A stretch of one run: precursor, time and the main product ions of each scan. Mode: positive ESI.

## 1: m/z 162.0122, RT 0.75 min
| m/z | rel. int. |
|---|---|
| 75.015 | 41 |
| 84.967 | 221 |
| 88.959 | 214 |
| 94.999 | 111 |
| 97.003 | 85 |
| 97.964 | 114 |
| 101.960 | 70 |
| 102.976 | 70 |
| 104.004 | 129 |
| 106.969 | 77 |
| 110.003 | 111 |
| 110.982 | 66 |
| 112.020 | 125 |
| 113.009 | 203 |
| 116.933 | 122 |
| 118.972 | 81 |
| 119.946 | 48 |
| 123.014 | 254 |
| 133.986 | 933 |
| 134.060 | 74 |
| 134.996 | 63 |
| 136.951 | 103 |
| 138.946 | 92 |
| 142.990 | 999 |
| 143.987 | 74 |
| 146.988 | 81 |
| 147.015 | 155 |
| 148.985 | 118 |

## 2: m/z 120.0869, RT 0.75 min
| m/z | rel. int. |
|---|---|
| 74.963 | 62 |
| 78.994 | 185 |
| 91.059 | 343 |
| 92.057 | 52 |
| 93.064 | 91 |
| 93.075 | 78 |
| 94.998 | 70 |
| 96.974 | 49 |
| 97.001 | 515 |
| 103.027 | 70 |
| 103.061 | 801 |
| 104.060 | 180 |
| 104.871 | 36 |
| 105.002 | 146 |
| 105.050 | 239 |
| 106.055 | 55 |
| 106.999 | 52 |
| 120.087 | 999 |

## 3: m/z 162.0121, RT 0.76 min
| m/z | rel. int. |
|---|---|
| 79.006 | 95 |
| 84.052 | 57 |
| 84.965 | 208 |
| 94.998 | 262 |
| 102.977 | 70 |
| 104.003 | 408 |
| 107.958 | 67 |
| 108.000 | 84 |
| 113.003 | 97 |
| 116.978 | 73 |
| 119.970 | 54 |
| 122.024 | 40 |
| 123.008 | 81 |
| 124.992 | 143 |
| 125.984 | 78 |
| 131.005 | 73 |
| 131.057 | 67 |
| 133.081 | 59 |
| 133.988 | 402 |
| 134.947 | 189 |
| 136.952 | 89 |
| 142.990 | 999 |
| 143.990 | 173 |
| 146.139 | 76 |
| 146.980 | 46 |
| 152.955 | 108 |
| 153.010 | 65 |

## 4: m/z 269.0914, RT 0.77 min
| m/z | rel. int. |
|---|---|
| 84.965 | 92 |
| 97.002 | 64 |
| 104.003 | 80 |
| 110.041 | 62 |
| 119.039 | 49 |
| 134.949 | 43 |
| 137.022 | 45 |
| 137.051 | 999 |
| 138.055 | 54 |
| 152.063 | 252 |
| 153.046 | 106 |
| 170.970 | 61 |
| 190.968 | 43 |
| 264.919 | 50 |

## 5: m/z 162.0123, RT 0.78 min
| m/z | rel. int. |
|---|---|
| 78.993 | 206 |
| 84.968 | 374 |
| 85.972 | 150 |
| 85.990 | 84 |
| 87.001 | 92 |
| 96.999 | 103 |
| 98.993 | 66 |
| 102.966 | 84 |
| 102.978 | 90 |
| 104.004 | 388 |
| 106.990 | 61 |
| 110.980 | 105 |
| 114.974 | 111 |
| 117.941 | 69 |
| 124.984 | 61 |
| 133.986 | 999 |
| 134.081 | 74 |
| 134.101 | 200 |
| 134.945 | 105 |
| 135.004 | 74 |
| 135.891 | 76 |
| 135.982 | 66 |
| 136.979 | 63 |
| 138.992 | 66 |
| 142.961 | 82 |
| 142.990 | 817 |
| 146.881 | 103 |
| 157.005 | 61 |

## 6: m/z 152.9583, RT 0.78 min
| m/z | rel. int. |
|---|---|
| 79.005 | 397 |
| 81.051 | 79 |
| 85.981 | 144 |
| 88.028 | 148 |
| 88.960 | 166 |
| 90.954 | 97 |
| 95.018 | 202 |
| 96.979 | 72 |
| 97.015 | 335 |
| 98.999 | 87 |
| 104.003 | 508 |
| 104.964 | 101 |
| 106.994 | 119 |
| 110.043 | 216 |
| 111.884 | 72 |
| 116.934 | 188 |
| 117.008 | 137 |
| 125.006 | 195 |
| 128.987 | 83 |
| 134.103 | 105 |
| 134.946 | 999 |
| 135.036 | 119 |
| 136.018 | 79 |
| 136.047 | 195 |
| 136.978 | 83 |
| 149.101 | 90 |
| 150.998 | 101 |
| 152.960 | 880 |

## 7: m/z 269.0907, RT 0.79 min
| m/z | rel. int. |
|---|---|
| 84.051 | 52 |
| 84.968 | 266 |
| 94.045 | 52 |
| 108.965 | 57 |
| 110.040 | 76 |
| 119.009 | 55 |
| 122.967 | 54 |
| 133.075 | 52 |
| 135.037 | 98 |
| 136.066 | 177 |
| 137.051 | 999 |
| 138.046 | 87 |
| 152.063 | 186 |
| 153.066 | 89 |
| 170.960 | 54 |
| 185.077 | 55 |
| 198.960 | 63 |
| 199.102 | 65 |
| 199.929 | 72 |
| 219.961 | 74 |
| 221.927 | 63 |
| 230.933 | 129 |
| 232.924 | 57 |
| 234.954 | 170 |
| 236.954 | 55 |
| 246.904 | 63 |
| 251.007 | 54 |
| 264.917 | 74 |

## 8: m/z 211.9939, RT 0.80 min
| m/z | rel. int. |
|---|---|
| 84.967 | 732 |
| 88.962 | 57 |
| 97.002 | 80 |
| 98.004 | 53 |
| 102.976 | 120 |
| 104.004 | 53 |
| 106.970 | 91 |
| 115.980 | 57 |
| 124.981 | 169 |
| 125.992 | 51 |
| 133.985 | 686 |
| 134.955 | 52 |
| 134.982 | 93 |
| 142.990 | 999 |
| 143.990 | 132 |
| 144.992 | 84 |
| 151.994 | 58 |
| 152.958 | 79 |
| 154.958 | 52 |
| 163.972 | 82 |
| 168.983 | 63 |
| 170.971 | 68 |
| 172.971 | 115 |
| 174.987 | 135 |
| 176.008 | 55 |
| 188.977 | 50 |
| 194.957 | 51 |
| 204.953 | 73 |

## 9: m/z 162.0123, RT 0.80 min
| m/z | rel. int. |
|---|---|
| 78.992 | 86 |
| 84.968 | 172 |
| 85.991 | 98 |
| 94.998 | 83 |
| 97.000 | 86 |
| 98.001 | 64 |
| 98.986 | 89 |
| 102.963 | 74 |
| 102.976 | 61 |
| 104.002 | 300 |
| 106.971 | 169 |
| 108.962 | 64 |
| 110.981 | 74 |
| 113.003 | 107 |
| 114.972 | 95 |
| 115.973 | 61 |
| 119.946 | 86 |
| 120.084 | 86 |
| 131.980 | 64 |
| 132.980 | 86 |
| 133.987 | 527 |
| 134.951 | 120 |
| 136.957 | 80 |
| 138.958 | 74 |
| 142.990 | 999 |
| 143.965 | 77 |
| 146.999 | 80 |
| 152.970 | 67 |

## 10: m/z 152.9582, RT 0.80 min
| m/z | rel. int. |
|---|---|
| 77.047 | 58 |
| 79.004 | 206 |
| 81.059 | 82 |
| 81.959 | 69 |
| 88.990 | 93 |
| 90.952 | 72 |
| 95.003 | 182 |
| 97.018 | 141 |
| 98.984 | 82 |
| 104.003 | 196 |
| 110.039 | 130 |
| 110.068 | 103 |
| 110.976 | 76 |
| 116.917 | 69 |
| 116.940 | 209 |
| 116.962 | 82 |
| 116.978 | 141 |
| 117.936 | 72 |
| 118.924 | 117 |
| 119.047 | 86 |
| 124.018 | 41 |
| 133.985 | 113 |
| 134.921 | 86 |
| 134.948 | 999 |
| 147.000 | 209 |
| 152.959 | 899 |

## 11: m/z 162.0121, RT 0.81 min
| m/z | rel. int. |
|---|---|
| 75.034 | 73 |
| 84.967 | 483 |
| 85.994 | 63 |
| 88.958 | 73 |
| 90.953 | 59 |
| 93.025 | 53 |
| 95.000 | 63 |
| 96.996 | 55 |
| 97.017 | 85 |
| 103.044 | 49 |
| 104.002 | 427 |
| 105.006 | 67 |
| 106.000 | 51 |
| 108.990 | 49 |
| 115.975 | 55 |
| 116.980 | 55 |
| 119.961 | 55 |
| 124.979 | 172 |
| 125.976 | 53 |
| 133.006 | 81 |
| 133.984 | 265 |
| 138.997 | 85 |
| 140.075 | 65 |
| 141.026 | 69 |
| 142.989 | 999 |
| 147.003 | 49 |
| 152.961 | 144 |
| 155.994 | 65 |

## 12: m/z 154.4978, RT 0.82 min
| m/z | rel. int. |
|---|---|
| 94.997 | 50 |
| 95.068 | 46 |
| 95.995 | 41 |
| 98.076 | 46 |
| 99.006 | 44 |
| 100.035 | 53 |
| 111.026 | 43 |
| 115.953 | 47 |
| 124.981 | 182 |
| 128.944 | 44 |
| 133.986 | 353 |
| 135.002 | 49 |
| 135.950 | 43 |
| 137.038 | 43 |
| 142.991 | 999 |
| 151.995 | 47 |
| 152.956 | 96 |

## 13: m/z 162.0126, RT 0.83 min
| m/z | rel. int. |
|---|---|
| 76.989 | 47 |
| 79.002 | 69 |
| 84.967 | 140 |
| 90.955 | 80 |
| 94.998 | 103 |
| 97.002 | 179 |
| 101.954 | 50 |
| 102.975 | 133 |
| 104.004 | 115 |
| 106.973 | 62 |
| 110.971 | 44 |
| 115.976 | 52 |
| 120.987 | 80 |
| 124.981 | 192 |
| 133.985 | 533 |
| 134.949 | 81 |
| 134.980 | 41 |
| 142.991 | 999 |
| 144.053 | 60 |
| 146.987 | 41 |
| 151.021 | 49 |
| 151.996 | 77 |
| 152.957 | 80 |

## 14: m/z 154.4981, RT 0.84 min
| m/z | rel. int. |
|---|---|
| 83.055 | 40 |
| 84.088 | 60 |
| 84.965 | 50 |
| 88.959 | 62 |
| 90.956 | 74 |
| 95.000 | 45 |
| 95.077 | 44 |
| 97.005 | 54 |
| 98.055 | 57 |
| 99.016 | 54 |
| 104.002 | 54 |
| 105.006 | 71 |
| 106.971 | 47 |
| 113.969 | 44 |
| 115.009 | 47 |
| 115.980 | 57 |
| 124.979 | 76 |
| 133.955 | 62 |
| 133.985 | 435 |
| 134.110 | 57 |
| 134.154 | 57 |
| 142.991 | 999 |
| 152.959 | 193 |

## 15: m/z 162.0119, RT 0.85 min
| m/z | rel. int. |
|---|---|
| 75.961 | 69 |
| 78.990 | 79 |
| 79.988 | 86 |
| 84.967 | 316 |
| 86.962 | 103 |
| 94.998 | 106 |
| 95.021 | 100 |
| 97.002 | 120 |
| 99.009 | 100 |
| 101.014 | 148 |
| 102.976 | 48 |
| 104.003 | 724 |
| 115.975 | 216 |
| 116.038 | 106 |
| 117.009 | 144 |
| 118.973 | 76 |
| 125.988 | 48 |
| 128.971 | 151 |
| 128.991 | 58 |
| 131.007 | 137 |
| 133.867 | 76 |
| 133.984 | 769 |
| 142.990 | 999 |
| 152.000 | 124 |
| 152.053 | 62 |
| 152.958 | 192 |
| 154.968 | 65 |
| 162.013 | 51 |

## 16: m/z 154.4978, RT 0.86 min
| m/z | rel. int. |
|---|---|
| 82.035 | 50 |
| 82.066 | 63 |
| 85.991 | 68 |
| 92.942 | 50 |
| 97.001 | 92 |
| 97.017 | 44 |
| 104.002 | 231 |
| 106.987 | 63 |
| 115.974 | 52 |
| 116.926 | 41 |
| 120.007 | 48 |
| 124.980 | 116 |
| 133.986 | 380 |
| 134.166 | 44 |
| 134.946 | 85 |
| 135.003 | 146 |
| 136.968 | 65 |
| 137.041 | 72 |
| 139.988 | 61 |
| 142.991 | 999 |
| 146.957 | 48 |
| 147.001 | 46 |
| 152.955 | 203 |

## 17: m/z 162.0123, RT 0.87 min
| m/z | rel. int. |
|---|---|
| 76.936 | 49 |
| 78.991 | 71 |
| 84.023 | 62 |
| 84.051 | 42 |
| 84.968 | 366 |
| 94.999 | 75 |
| 97.001 | 47 |
| 97.016 | 58 |
| 104.004 | 428 |
| 106.970 | 73 |
| 115.014 | 146 |
| 115.977 | 215 |
| 124.979 | 64 |
| 132.015 | 111 |
| 132.977 | 51 |
| 133.013 | 58 |
| 133.986 | 343 |
| 134.948 | 117 |
| 136.951 | 84 |
| 142.990 | 999 |
| 143.189 | 62 |
| 143.970 | 75 |
| 144.007 | 55 |
| 146.063 | 60 |
| 148.023 | 62 |
| 150.985 | 66 |
| 154.959 | 82 |

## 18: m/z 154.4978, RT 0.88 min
| m/z | rel. int. |
|---|---|
| 78.997 | 81 |
| 79.024 | 59 |
| 82.018 | 40 |
| 82.038 | 40 |
| 87.000 | 54 |
| 91.965 | 77 |
| 94.998 | 71 |
| 97.013 | 61 |
| 97.071 | 45 |
| 99.059 | 42 |
| 104.004 | 185 |
| 105.003 | 57 |
| 108.959 | 44 |
| 115.974 | 69 |
| 123.019 | 72 |
| 127.972 | 44 |
| 133.985 | 264 |
| 140.993 | 49 |
| 142.990 | 999 |
| 143.992 | 59 |
| 144.007 | 54 |
| 152.957 | 188 |

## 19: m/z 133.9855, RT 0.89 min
| m/z | rel. int. |
|---|---|
| 74.941 | 26 |
| 75.952 | 25 |
| 78.024 | 44 |
| 79.003 | 50 |
| 85.993 | 34 |
| 87.107 | 39 |
| 87.986 | 27 |
| 88.958 | 73 |
| 90.953 | 27 |
| 91.063 | 47 |
| 94.087 | 25 |
| 94.998 | 52 |
| 97.009 | 90 |
| 97.013 | 107 |
| 104.003 | 111 |
| 106.010 | 27 |
| 106.969 | 46 |
| 107.023 | 28 |
| 107.995 | 81 |
| 115.011 | 37 |
| 115.974 | 148 |
| 116.937 | 164 |
| 117.008 | 24 |
| 117.938 | 30 |
| 120.971 | 33 |
| 124.979 | 111 |
| 125.981 | 47 |
| 133.985 | 999 |

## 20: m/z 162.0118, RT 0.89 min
| m/z | rel. int. |
|---|---|
| 76.995 | 124 |
| 77.046 | 62 |
| 78.993 | 72 |
| 84.051 | 62 |
| 84.967 | 291 |
| 88.959 | 45 |
| 97.002 | 148 |
| 98.004 | 65 |
| 104.002 | 303 |
| 105.000 | 86 |
| 106.972 | 43 |
| 116.012 | 110 |
| 124.982 | 160 |
| 128.047 | 45 |
| 128.968 | 55 |
| 129.993 | 72 |
| 132.976 | 60 |
| 133.984 | 758 |
| 134.135 | 103 |
| 137.964 | 67 |
| 141.051 | 65 |
| 142.990 | 999 |
| 143.983 | 57 |
| 144.006 | 48 |
| 147.001 | 50 |
| 150.010 | 60 |
| 152.956 | 76 |
| 154.966 | 53 |

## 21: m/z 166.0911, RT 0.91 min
| m/z | rel. int. |
|---|---|
| 84.967 | 360 |
| 91.062 | 41 |
| 93.077 | 57 |
| 102.976 | 63 |
| 103.061 | 479 |
| 120.087 | 999 |
| 121.089 | 47 |

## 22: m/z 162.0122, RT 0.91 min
| m/z | rel. int. |
|---|---|
| 77.027 | 91 |
| 78.993 | 73 |
| 84.967 | 637 |
| 86.996 | 73 |
| 88.938 | 60 |
| 90.952 | 70 |
| 95.000 | 120 |
| 97.002 | 97 |
| 104.002 | 232 |
| 108.003 | 89 |
| 117.015 | 99 |
| 117.954 | 76 |
| 118.948 | 63 |
| 131.005 | 120 |
| 133.986 | 973 |
| 134.949 | 138 |
| 135.181 | 70 |
| 135.946 | 78 |
| 136.080 | 70 |
| 142.957 | 63 |
| 142.991 | 999 |
| 147.001 | 70 |
| 148.950 | 76 |
| 151.018 | 110 |
| 152.960 | 125 |
| 153.954 | 65 |
| 154.995 | 65 |
| 157.005 | 97 |

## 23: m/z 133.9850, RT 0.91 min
| m/z | rel. int. |
|---|---|
| 78.988 | 40 |
| 79.006 | 50 |
| 81.009 | 41 |
| 84.968 | 57 |
| 85.994 | 40 |
| 86.964 | 48 |
| 91.063 | 41 |
| 92.957 | 48 |
| 93.024 | 55 |
| 94.951 | 31 |
| 95.003 | 48 |
| 97.013 | 74 |
| 98.000 | 114 |
| 104.000 | 175 |
| 105.007 | 78 |
| 106.037 | 38 |
| 115.012 | 40 |
| 116.937 | 80 |
| 124.981 | 354 |
| 131.026 | 41 |
| 133.984 | 999 |

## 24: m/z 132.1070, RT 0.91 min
| m/z | rel. int. |
|---|---|
| 84.967 | 999 |
| 86.103 | 277 |
| 96.993 | 49 |
| 99.012 | 43 |
| 102.976 | 148 |
| 104.003 | 186 |
| 104.066 | 48 |
| 105.998 | 48 |
| 106.969 | 43 |
| 111.010 | 49 |
| 124.981 | 43 |

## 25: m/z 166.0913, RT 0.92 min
| m/z | rel. int. |
|---|---|
| 79.062 | 74 |
| 84.967 | 314 |
| 91.061 | 42 |
| 93.076 | 71 |
| 102.977 | 71 |
| 103.061 | 414 |
| 105.050 | 49 |
| 120.087 | 999 |
| 121.090 | 63 |

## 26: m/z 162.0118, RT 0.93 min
| m/z | rel. int. |
|---|---|
| 74.891 | 155 |
| 84.966 | 484 |
| 90.954 | 83 |
| 93.029 | 125 |
| 94.999 | 110 |
| 96.999 | 148 |
| 97.016 | 87 |
| 102.977 | 189 |
| 104.002 | 132 |
| 105.076 | 114 |
| 116.007 | 72 |
| 116.975 | 83 |
| 118.972 | 72 |
| 120.992 | 178 |
| 124.982 | 159 |
| 132.964 | 98 |
| 133.023 | 140 |
| 133.985 | 579 |
| 134.022 | 121 |
| 134.948 | 182 |
| 134.982 | 79 |
| 136.954 | 76 |
| 142.990 | 999 |
| 151.067 | 72 |
| 152.179 | 64 |
| 153.954 | 91 |
| 154.949 | 110 |

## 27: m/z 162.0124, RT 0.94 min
| m/z | rel. int. |
|---|---|
| 78.992 | 88 |
| 82.986 | 98 |
| 84.965 | 368 |
| 88.986 | 53 |
| 90.957 | 126 |
| 91.955 | 61 |
| 93.026 | 75 |
| 97.002 | 88 |
| 97.999 | 47 |
| 102.978 | 98 |
| 103.033 | 57 |
| 104.001 | 69 |
| 113.005 | 63 |
| 115.017 | 73 |
| 115.976 | 63 |
| 116.940 | 85 |
| 116.981 | 183 |
| 118.012 | 94 |
| 118.949 | 51 |
| 120.029 | 47 |
| 133.987 | 279 |
| 134.947 | 104 |
| 134.997 | 71 |
| 136.961 | 63 |
| 142.991 | 999 |
| 143.990 | 55 |
| 147.002 | 59 |
| 154.968 | 63 |

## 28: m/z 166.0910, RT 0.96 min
| m/z | rel. int. |
|---|---|
| 79.062 | 65 |
| 84.967 | 380 |
| 91.063 | 48 |
| 93.077 | 73 |
| 102.977 | 68 |
| 103.060 | 460 |
| 120.087 | 999 |
| 121.090 | 87 |
| 142.991 | 44 |

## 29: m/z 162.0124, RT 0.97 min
| m/z | rel. int. |
|---|---|
| 84.964 | 65 |
| 104.001 | 208 |
| 104.026 | 49 |
| 104.038 | 57 |
| 113.007 | 62 |
| 115.968 | 68 |
| 120.088 | 50 |
| 123.017 | 49 |
| 124.981 | 85 |
| 129.001 | 47 |
| 131.007 | 44 |
| 133.986 | 143 |
| 134.090 | 60 |
| 134.948 | 146 |
| 142.991 | 999 |
| 146.986 | 44 |
| 152.962 | 47 |
| 155.985 | 43 |

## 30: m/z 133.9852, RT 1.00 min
| m/z | rel. int. |
|---|---|
| 76.988 | 71 |
| 78.994 | 131 |
| 84.966 | 32 |
| 85.992 | 42 |
| 88.961 | 36 |
| 88.999 | 48 |
| 92.956 | 27 |
| 94.999 | 48 |
| 97.011 | 56 |
| 97.963 | 51 |
| 104.003 | 70 |
| 106.071 | 34 |
| 106.967 | 109 |
| 115.015 | 70 |
| 115.978 | 58 |
| 115.999 | 53 |
| 116.938 | 85 |
| 124.981 | 498 |
| 125.004 | 53 |
| 129.916 | 58 |
| 133.986 | 999 |

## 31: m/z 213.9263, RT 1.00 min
| m/z | rel. int. |
|---|---|
| 84.967 | 999 |
| 97.001 | 85 |
| 102.978 | 337 |
| 104.964 | 68 |
| 118.951 | 56 |
| 123.024 | 46 |
| 125.991 | 167 |
| 133.988 | 211 |
| 134.983 | 217 |
| 135.983 | 92 |
| 138.966 | 77 |
| 138.999 | 47 |
| 142.992 | 186 |
| 143.964 | 57 |
| 143.989 | 150 |
| 158.995 | 70 |
| 168.982 | 47 |
| 170.930 | 51 |
| 170.958 | 47 |
| 173.975 | 168 |
| 174.988 | 122 |
| 176.994 | 54 |
| 178.927 | 51 |
| 184.976 | 51 |
| 188.983 | 96 |
| 198.935 | 60 |
| 203.943 | 54 |
| 204.952 | 57 |

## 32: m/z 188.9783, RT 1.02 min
| m/z | rel. int. |
|---|---|
| 74.960 | 115 |
| 84.967 | 999 |
| 90.957 | 71 |
| 95.094 | 87 |
| 100.992 | 102 |
| 102.977 | 220 |
| 103.992 | 102 |
| 114.975 | 71 |
| 115.058 | 136 |
| 115.989 | 115 |
| 116.054 | 71 |
| 118.068 | 93 |
| 118.945 | 124 |
| 119.983 | 87 |
| 120.991 | 90 |
| 121.973 | 171 |
| 135.010 | 133 |
| 156.968 | 112 |
| 158.981 | 155 |
| 159.049 | 87 |
| 166.961 | 105 |
| 170.066 | 87 |
| 170.963 | 71 |
| 172.967 | 87 |
| 173.967 | 105 |
| 173.999 | 74 |
| 174.978 | 87 |
| 176.986 | 74 |

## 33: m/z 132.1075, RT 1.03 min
| m/z | rel. int. |
|---|---|
| 84.967 | 999 |
| 86.104 | 121 |
| 102.978 | 213 |
| 104.001 | 72 |
| 106.000 | 113 |
| 115.975 | 95 |
| 120.990 | 93 |

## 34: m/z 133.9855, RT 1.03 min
| m/z | rel. int. |
|---|---|
| 74.944 | 22 |
| 78.991 | 51 |
| 79.005 | 71 |
| 82.058 | 27 |
| 84.964 | 20 |
| 85.996 | 38 |
| 87.107 | 19 |
| 88.001 | 24 |
| 88.959 | 22 |
| 90.954 | 42 |
| 92.055 | 23 |
| 94.997 | 59 |
| 95.019 | 31 |
| 97.002 | 83 |
| 97.014 | 101 |
| 97.967 | 75 |
| 97.999 | 32 |
| 104.003 | 181 |
| 105.009 | 62 |
| 106.016 | 26 |
| 106.969 | 54 |
| 107.051 | 23 |
| 113.008 | 22 |
| 115.975 | 51 |
| 116.938 | 181 |
| 124.980 | 323 |
| 128.945 | 24 |
| 133.986 | 999 |

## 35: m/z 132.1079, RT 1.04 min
| m/z | rel. int. |
|---|---|
| 75.029 | 60 |
| 81.002 | 49 |
| 84.968 | 999 |
| 86.104 | 257 |
| 94.998 | 55 |
| 97.013 | 115 |
| 99.015 | 60 |
| 100.950 | 75 |
| 102.977 | 330 |
| 104.001 | 259 |
| 104.056 | 64 |
| 105.002 | 184 |
| 105.997 | 135 |
| 113.007 | 71 |
| 115.975 | 120 |
| 116.931 | 60 |
| 120.987 | 173 |
| 121.016 | 53 |
| 123.021 | 64 |
| 124.970 | 69 |

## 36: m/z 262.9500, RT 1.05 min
| m/z | rel. int. |
|---|---|
| 84.091 | 100 |
| 84.971 | 129 |
| 92.057 | 82 |
| 97.108 | 107 |
| 102.978 | 86 |
| 134.947 | 175 |
| 134.981 | 104 |
| 138.968 | 86 |
| 143.986 | 100 |
| 144.985 | 86 |
| 145.901 | 82 |
| 152.960 | 90 |
| 172.979 | 147 |
| 173.937 | 82 |
| 174.979 | 118 |
| 183.026 | 90 |
| 197.036 | 82 |
| 198.925 | 129 |
| 216.941 | 129 |
| 219.967 | 86 |
| 228.903 | 86 |
| 232.934 | 122 |
| 232.975 | 82 |
| 234.955 | 999 |
| 244.943 | 226 |
| 252.963 | 466 |
| 254.953 | 82 |
| 262.949 | 147 |

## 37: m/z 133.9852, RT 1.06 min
| m/z | rel. int. |
|---|---|
| 74.946 | 22 |
| 78.990 | 106 |
| 85.992 | 106 |
| 86.965 | 38 |
| 86.998 | 28 |
| 88.959 | 25 |
| 88.998 | 35 |
| 90.952 | 28 |
| 91.031 | 50 |
| 94.883 | 58 |
| 97.006 | 90 |
| 102.975 | 45 |
| 104.003 | 289 |
| 105.051 | 50 |
| 106.970 | 80 |
| 108.964 | 58 |
| 110.979 | 33 |
| 111.958 | 32 |
| 115.972 | 291 |
| 116.940 | 161 |
| 118.936 | 35 |
| 124.981 | 273 |
| 125.012 | 53 |
| 133.985 | 999 |

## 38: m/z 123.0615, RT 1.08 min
| m/z | rel. int. |
|---|---|
| 78.042 | 269 |
| 79.006 | 33 |
| 80.058 | 269 |
| 88.961 | 75 |
| 95.056 | 58 |
| 96.054 | 122 |
| 96.967 | 47 |
| 97.011 | 86 |
| 100.000 | 50 |
| 100.961 | 89 |
| 104.003 | 55 |
| 105.077 | 172 |
| 106.037 | 72 |
| 111.051 | 58 |
| 115.975 | 114 |
| 123.061 | 999 |

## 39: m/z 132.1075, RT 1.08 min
| m/z | rel. int. |
|---|---|
| 79.008 | 46 |
| 82.901 | 62 |
| 84.968 | 999 |
| 85.970 | 46 |
| 87.988 | 40 |
| 95.002 | 48 |
| 96.996 | 49 |
| 100.035 | 75 |
| 101.884 | 42 |
| 102.980 | 84 |
| 104.003 | 342 |
| 105.010 | 53 |
| 113.965 | 48 |
| 118.002 | 60 |
| 120.993 | 66 |
| 124.962 | 59 |
| 124.983 | 137 |
| 127.972 | 49 |
| 128.991 | 44 |

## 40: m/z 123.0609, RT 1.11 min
| m/z | rel. int. |
|---|---|
| 78.044 | 227 |
| 80.057 | 898 |
| 81.061 | 120 |
| 84.964 | 126 |
| 96.053 | 832 |
| 97.053 | 138 |
| 104.002 | 335 |
| 105.074 | 155 |
| 106.068 | 197 |
| 115.011 | 126 |
| 123.060 | 999 |

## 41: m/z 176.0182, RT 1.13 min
| m/z | rel. int. |
|---|---|
| 78.991 | 119 |
| 84.967 | 999 |
| 86.963 | 171 |
| 88.960 | 196 |
| 95.018 | 98 |
| 97.014 | 506 |
| 98.979 | 91 |
| 102.975 | 171 |
| 104.102 | 91 |
| 106.000 | 105 |
| 107.000 | 479 |
| 115.957 | 101 |
| 116.938 | 98 |
| 117.000 | 231 |
| 125.008 | 77 |
| 130.068 | 185 |
| 134.884 | 112 |
| 134.993 | 84 |
| 138.955 | 290 |
| 142.990 | 210 |
| 152.958 | 238 |
| 153.006 | 87 |
| 156.970 | 280 |
| 157.966 | 129 |
| 158.008 | 73 |
| 158.975 | 126 |
| 164.980 | 122 |
| 168.903 | 112 |

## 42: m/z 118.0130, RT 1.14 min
| m/z | rel. int. |
|---|---|
| 85.993 | 67 |
| 94.998 | 130 |
| 97.002 | 86 |
| 104.003 | 999 |
| 113.009 | 140 |

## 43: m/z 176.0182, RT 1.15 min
| m/z | rel. int. |
|---|---|
| 77.006 | 74 |
| 84.967 | 999 |
| 88.961 | 131 |
| 97.013 | 170 |
| 98.983 | 82 |
| 102.972 | 109 |
| 104.000 | 82 |
| 112.993 | 88 |
| 124.020 | 74 |
| 125.005 | 77 |
| 129.078 | 90 |
| 132.961 | 74 |
| 134.947 | 241 |
| 135.980 | 93 |
| 138.961 | 153 |
| 142.053 | 90 |
| 142.989 | 74 |
| 144.004 | 115 |
| 146.974 | 93 |
| 149.021 | 77 |
| 152.958 | 260 |
| 153.028 | 79 |
| 156.966 | 306 |
| 157.969 | 90 |
| 158.973 | 129 |
| 168.972 | 104 |
| 170.973 | 126 |
| 171.973 | 82 |

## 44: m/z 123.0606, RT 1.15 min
| m/z | rel. int. |
|---|---|
| 78.044 | 70 |
| 78.984 | 91 |
| 80.057 | 999 |
| 81.074 | 91 |
| 84.964 | 70 |
| 96.051 | 318 |
| 97.002 | 80 |
| 104.003 | 212 |
| 106.038 | 77 |
| 106.971 | 110 |
| 114.008 | 102 |
| 115.011 | 91 |
| 115.974 | 139 |
| 116.008 | 88 |
| 123.060 | 531 |

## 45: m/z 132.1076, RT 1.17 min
| m/z | rel. int. |
|---|---|
| 78.984 | 50 |
| 84.967 | 999 |
| 86.104 | 224 |
| 87.999 | 59 |
| 94.999 | 105 |
| 96.985 | 51 |
| 97.002 | 151 |
| 97.028 | 59 |
| 102.977 | 261 |
| 104.002 | 171 |
| 105.011 | 83 |
| 106.969 | 50 |
| 113.963 | 40 |
| 116.934 | 55 |
| 117.069 | 46 |
| 120.987 | 101 |
| 124.982 | 129 |

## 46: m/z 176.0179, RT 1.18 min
| m/z | rel. int. |
|---|---|
| 79.005 | 409 |
| 79.983 | 91 |
| 81.021 | 127 |
| 84.967 | 999 |
| 88.960 | 241 |
| 102.979 | 345 |
| 105.053 | 84 |
| 107.002 | 101 |
| 119.005 | 124 |
| 130.012 | 94 |
| 133.985 | 101 |
| 134.948 | 127 |
| 134.982 | 94 |
| 135.005 | 131 |
| 135.982 | 104 |
| 138.968 | 154 |
| 139.003 | 87 |
| 139.955 | 104 |
| 144.986 | 97 |
| 152.958 | 466 |
| 152.994 | 97 |
| 154.965 | 111 |
| 155.064 | 91 |
| 156.968 | 834 |
| 158.978 | 87 |
| 163.967 | 137 |
| 170.969 | 248 |
| 172.968 | 101 |

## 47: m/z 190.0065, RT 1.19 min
| m/z | rel. int. |
|---|---|
| 78.992 | 50 |
| 84.968 | 999 |
| 101.032 | 80 |
| 102.978 | 260 |
| 104.972 | 58 |
| 110.982 | 52 |
| 111.019 | 64 |
| 116.926 | 40 |
| 119.032 | 44 |
| 120.994 | 68 |
| 121.968 | 94 |
| 123.972 | 88 |
| 125.004 | 54 |
| 131.003 | 54 |
| 134.944 | 100 |
| 140.968 | 40 |
| 146.056 | 50 |
| 152.958 | 148 |
| 153.010 | 50 |
| 156.949 | 62 |
| 158.983 | 54 |
| 160.973 | 62 |
| 168.926 | 44 |
| 170.966 | 96 |
| 172.884 | 62 |
| 173.935 | 54 |
| 174.977 | 68 |
| 176.978 | 46 |

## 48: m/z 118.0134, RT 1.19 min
| m/z | rel. int. |
|---|---|
| 76.987 | 45 |
| 83.014 | 48 |
| 94.998 | 290 |
| 97.002 | 160 |
| 104.003 | 999 |
| 112.999 | 73 |
| 115.008 | 48 |
| 116.011 | 73 |

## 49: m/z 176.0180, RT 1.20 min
| m/z | rel. int. |
|---|---|
| 74.996 | 176 |
| 78.992 | 143 |
| 79.005 | 538 |
| 84.967 | 983 |
| 87.951 | 214 |
| 88.959 | 313 |
| 95.018 | 181 |
| 97.011 | 461 |
| 98.003 | 137 |
| 100.958 | 159 |
| 102.977 | 291 |
| 104.025 | 203 |
| 120.029 | 181 |
| 120.087 | 154 |
| 122.952 | 176 |
| 125.007 | 489 |
| 133.974 | 335 |
| 134.943 | 176 |
| 134.988 | 137 |
| 135.985 | 209 |
| 138.959 | 198 |
| 138.971 | 324 |
| 146.981 | 165 |
| 152.961 | 143 |
| 156.978 | 999 |
| 158.959 | 220 |
| 165.983 | 236 |
| 170.968 | 395 |

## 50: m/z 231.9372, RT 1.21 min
| m/z | rel. int. |
|---|---|
| 84.966 | 541 |
| 102.978 | 444 |
| 104.004 | 458 |
| 116.988 | 527 |
| 118.093 | 361 |
| 120.959 | 458 |
| 123.952 | 402 |
| 124.995 | 375 |
| 133.917 | 444 |
| 140.982 | 375 |
| 142.988 | 944 |
| 144.962 | 361 |
| 158.080 | 333 |
| 168.927 | 763 |
| 170.931 | 472 |
| 173.964 | 361 |
| 174.989 | 347 |
| 178.919 | 430 |
| 185.932 | 430 |
| 186.937 | 749 |
| 192.142 | 721 |
| 198.921 | 444 |
| 199.899 | 388 |
| 200.950 | 347 |
| 203.947 | 416 |
| 204.952 | 624 |
| 212.925 | 999 |
| 213.931 | 569 |

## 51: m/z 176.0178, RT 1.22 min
| m/z | rel. int. |
|---|---|
| 74.981 | 82 |
| 84.967 | 999 |
| 88.961 | 195 |
| 91.061 | 82 |
| 95.015 | 99 |
| 97.013 | 330 |
| 102.977 | 102 |
| 107.000 | 237 |
| 114.977 | 99 |
| 115.019 | 135 |
| 120.984 | 87 |
| 125.010 | 206 |
| 134.949 | 262 |
| 135.002 | 161 |
| 135.983 | 99 |
| 138.962 | 152 |
| 140.961 | 144 |
| 146.975 | 85 |
| 150.959 | 150 |
| 152.955 | 85 |
| 153.021 | 102 |
| 156.967 | 635 |
| 158.010 | 155 |
| 158.976 | 240 |
| 160.038 | 90 |
| 168.988 | 87 |
| 170.970 | 85 |
| 172.973 | 150 |

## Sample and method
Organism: Mus musculus
MS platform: impact
Treatment: uninfected control
Extract: organic (dichloromethane:methanol 3:1)
Time: 8 weeks post-infection
Material: ear tissue, lesion site or matched center
Data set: Leishmania major ear infection Apr 2017
Repository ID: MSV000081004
